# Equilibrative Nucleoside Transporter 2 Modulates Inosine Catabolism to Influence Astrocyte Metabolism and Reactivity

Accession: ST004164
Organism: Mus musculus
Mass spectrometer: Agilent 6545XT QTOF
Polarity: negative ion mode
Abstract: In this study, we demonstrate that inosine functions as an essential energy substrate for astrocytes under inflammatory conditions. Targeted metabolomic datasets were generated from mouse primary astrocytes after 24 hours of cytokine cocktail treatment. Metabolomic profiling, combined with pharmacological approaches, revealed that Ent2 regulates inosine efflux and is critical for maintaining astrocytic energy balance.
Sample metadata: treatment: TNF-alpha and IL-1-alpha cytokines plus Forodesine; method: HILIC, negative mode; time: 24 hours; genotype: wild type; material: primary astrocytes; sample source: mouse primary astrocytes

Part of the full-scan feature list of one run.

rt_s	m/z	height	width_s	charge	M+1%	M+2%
8	98.9	2.0e4	4	-	-	-
8	83.0	1.1e3	4	-	-	-
8	100.9	5.2e3	5	-	-	-
30	99.0	4.4e2	20	-	-	-
48	695.3	4.3e2	2	-	-	-
49	165.0	9.2e2	2	-	-	-
49	239.1	7.1e2	2	-	-	-
49	220.9	7.8e3	1	-	-	-
49	222.9	4.0e3	2	-	-	-
49	374.2	1.8e3	2	-	-	-
49	434.3	1.2e3	2	-	-	-
49	91.0	6.1e2	2	-	-	-
50	389.3	8.8e3	2	1	18	-
50	59.0	6.4e3	3	-	-	-
50	293.2	2.3e3	3	1	18	-
50	265.1	3.4e3	3	-	-	-
50	309.2	7.6e2	2	-	-	-
51	473.2	5.5e2	2	-	-	-
53	219.9	4.8e2	4	-	-	-
53	568.9	4.2e2	2	-	-	-
53	215.9	5.3e3	5	-	-	-
53	217.9	3.8e3	5	-	-	-
53	198.9	2.6e3	4	-	-	-
53	451.9	1.9e3	3	-	-	-
53	200.9	1.4e3	4	-	-	-
53	449.9	1.2e3	4	-	-	-
53	453.9	7.3e2	4	-	-	-
54	281.2	7.1e3	2	1	17	19
55	255.2	7.9e3	2	-	-	-
55	279.2	1.2e3	2	-	-	-
55	322.8	9.0e2	3	-	-	-
55	320.8	9.7e2	9	-	-	-
55	336.8	7.6e2	14	-	-	-
55	297.2	6.3e2	2	-	-	-
56	338.8	7.3e2	14	-	-	-
58	173.0	4.4e2	5	-	-	-
58	217.0	7.4e2	6	-	-	-
68	69.0	5.5e3	18	-	-	-
73	217.9	2.0e3	4	-	-	-
73	220.9	1.9e4	5	-	-	-
73	198.9	1.2e3	4	-	-	-
73	200.9	6.6e2	5	-	-	-
74	222.9	1.1e4	5	-	-	-
74	224.9	1.6e3	5	-	-	-
74	69.0	3.1e3	5	-	-	-
74	201.0	5.5e2	4	-	-	-
75	98.9	3.1e6	5	1	0	-
75	100.9	9.4e5	5	1	0	-
75	83.0	2.0e5	5	-	-	-
75	85.0	4.9e4	5	-	-	-
75	236.9	2.8e3	4	-	-	-
75	238.9	1.9e3	4	-	-	-
75	281.2	9.8e2	4	-	-	-
75	67.0	9.1e3	5	-	-	-
75	114.0	7.0e3	4	-	-	-
75	77.0	3.4e3	5	-	-	-
75	283.3	7.3e2	4	-	-	-
75	354.0	4.3e2	3	-	-	-
76	255.2	3.0e3	4	1	20	-
76	141.0	1.4e3	5	-	-	-
76	95.0	8.1e2	5	-	-	-
76	113.0	6.2e2	5	-	-	-
76	239.0	4.9e2	3	-	-	-
76	217.0	4.8e2	7	-	-	-
76	62.0	6.4e3	3	-	-	-
76	249.0	2.4e3	11	-	-	-
76	59.0	1.5e3	4	-	-	-
76	183.9	9.1e2	2	-	-	-
76	227.1	7.4e2	4	-	-	-
77	229.0	6.1e3	2	-	-	-
77	199.2	3.9e3	2	-	-	-
77	344.0	3.7e3	2	-	-	-
77	146.0	8.6e2	4	-	-	-
77	75.0	7.5e3	2	-	-	-
77	500.3	2.5e3	1	-	-	-
78	134.0	1.7e3	2	-	-	-
78	316.9	1.5e3	2	-	-	-
78	318.9	1.1e3	2	-	-	-
87	229.0	7.6e2	6	-	-	-
88	80.9	1.1e3	7	-	-	-
89	78.9	9.0e2	6	-	-	-
90	119.0	7.1e2	40	-	-	-
91	344.0	8.0e2	7	-	-	-
91	239.0	1.2e4	7	1	6	7
91	124.0	2.3e3	8	-	-	-
92	130.0	1.6e3	8	-	-	-
92	80.0	7.0e2	7	-	-	-
101	141.0	1.3e3	18	-	-	-
101	134.0	1.9e3	10	-	-	-
108	77.0	4.2e2	31	-	-	-
109	121.0	1.1e3	31	-	-	-
110	93.0	4.7e3	8	1	8	-
111	137.0	1.8e3	3	-	-	-
111	93.0	5.1e3	3	1	7	-
112	198.0	6.1e3	4	1	13	-
113	134.9	1.6e3	3	-	-	-
113	94.9	1.1e3	3	-	-	-
113	146.0	9.4e2	2	-	-	-
113	233.0	7.0e2	2	-	-	-
113	103.0	4.4e2	9	-	-	-
113	258.9	3.6e3	2	-	-	-
113	200.0	2.6e3	3	-	-	-
113	135.0	1.0e3	3	-	-	-
113	166.0	9.8e2	2	-	-	-
113	189.0	9.1e2	2	-	-	-
113	181.0	7.4e2	6	-	-	-
113	190.0	5.0e2	2	-	-	-
114	234.0	6.6e2	2	-	-	-
114	257.9	6.6e2	4	-	-	-
114	199.0	1.6e3	3	-	-	-
115	97.0	1.5e3	11	-	-	-
117	99.0	5.2e2	7	-	-	-
124	199.0	1.0e3	4	-	-	-
126	97.0	4.2e2	3	-	-	-
126	258.9	3.7e3	4	1	15	11
126	134.9	1.1e3	8	-	-	-
126	325.2	1.1e3	3	-	-	-
126	203.0	7.1e2	3	-	-	-
126	99.9	5.5e2	8	-	-	-
127	83.0	1.4e4	8	-	-	-
127	85.0	4.1e3	8	-	-	-
127	92.9	2.0e3	9	-	-	-
127	146.0	1.6e3	4	-	-	-
127	257.9	8.3e2	5	-	-	-
127	98.9	2.2e5	30	1	0	24
127	67.0	7.7e2	19	-	-	-
127	232.9	6.2e2	5	-	-	-
128	94.9	1.1e3	7	-	-	-
128	157.0	8.1e2	8	-	-	-
129	175.1	4.3e2	5	-	-	-
129	118.0	4.0e2	6	-	-	-
130	219.0	4.6e2	5	-	-	-
131	267.1	1.0e3	13	-	-	-
132	164.1	5.7e2	6	-	-	-
136	89.0	6.6e2	6	-	-	-
136	355.1	6.9e2	12	-	-	-
139	257.9	4.4e2	17	-	-	-
141	260.1	3.8e3	5	1	11	-
141	216.1	1.9e3	5	-	-	-
142	130.1	1.6e3	17	-	-	-
142	159.1	1.4e3	5	-	-	-
143	218.1	1.2e3	5	-	-	-
144	154.9	4.4e2	8	-	-	-
146	141.0	6.8e2	7	-	-	-
146	65.0	4.6e2	4	-	-	-
147	72.0	7.6e2	7	-	-	-
148	72.0	8.6e2	4	-	-	-
149	197.0	1.8e3	4	-	-	-
149	117.0	1.1e3	5	-	-	-
149	214.0	5.4e4	4	1	6	23
149	134.1	8.2e2	3	-	-	-
149	451.0	6.2e2	4	-	-	-
149	199.0	5.2e2	4	-	-	-
149	236.0	5.1e2	7	-	-	-
149	140.0	4.5e2	7	-	-	-
149	89.0	4.4e2	4	-	-	-
150	153.0	5.1e2	7	-	-	-
151	283.2	5.4e2	3	-	-	-
151	151.0	2.4e3	5	-	-	-
152	334.1	9.0e2	3	-	-	-
152	328.0	7.1e2	2	-	-	-
153	219.0	1.2e3	3	-	-	-
153	148.0	1.1e3	4	-	-	-
153	212.0	1.1e3	3	-	-	-
153	93.0	8.5e2	3	-	-	-
153	137.0	3.9e2	2	-	-	-
154	237.1	2.3e3	3	-	-	-
154	146.0	5.3e2	3	-	-	-
154	84.0	4.9e2	2	-	-	-
154	74.0	4.0e2	2	-	-	-
155	128.0	9.9e3	3	-	-	-
156	77.0	1.3e3	51	-	-	-
158	173.0	5.0e2	19	-	-	-
159	95.0	8.7e2	45	-	-	-
160	165.0	9.7e2	18	-	-	-
162	121.0	3.2e3	47	-	-	-
162	249.0	1.3e3	7	-	-	-
164	271.0	2.0e3	12	-	-	-
164	146.0	1.4e3	36	-	-	-
166	190.0	5.9e2	32	-	-	-
171	206.0	4.7e2	8	-	-	-
172	352.1	2.3e3	2	-	-	-
172	141.0	6.5e2	5	-	-	-
175	180.1	6.3e2	13	-	-	-
176	116.1	7.6e2	14	-	-	-
177	173.0	4.8e2	18	-	-	-
180	237.1	7.4e2	4	-	-	-
182	128.0	5.2e3	5	-	-	-
183	249.0	2.3e3	4	-	-	-
183	124.0	9.3e4	6	1	2	3
183	80.0	3.2e4	5	1	1	3
185	271.0	2.1e3	12	-	-	-
188	249.0	1.7e3	69	-	-	-
188	114.1	1.0e3	11	-	-	-
188	201.0	6.4e2	25	-	-	-
189	217.0	1.4e3	12	-	-	-
189	181.1	7.6e2	7	-	-	-
190	154.9	6.5e2	8	-	-	-
191	77.0	2.0e3	67	-	-	-
191	187.1	5.0e2	5	-	-	-
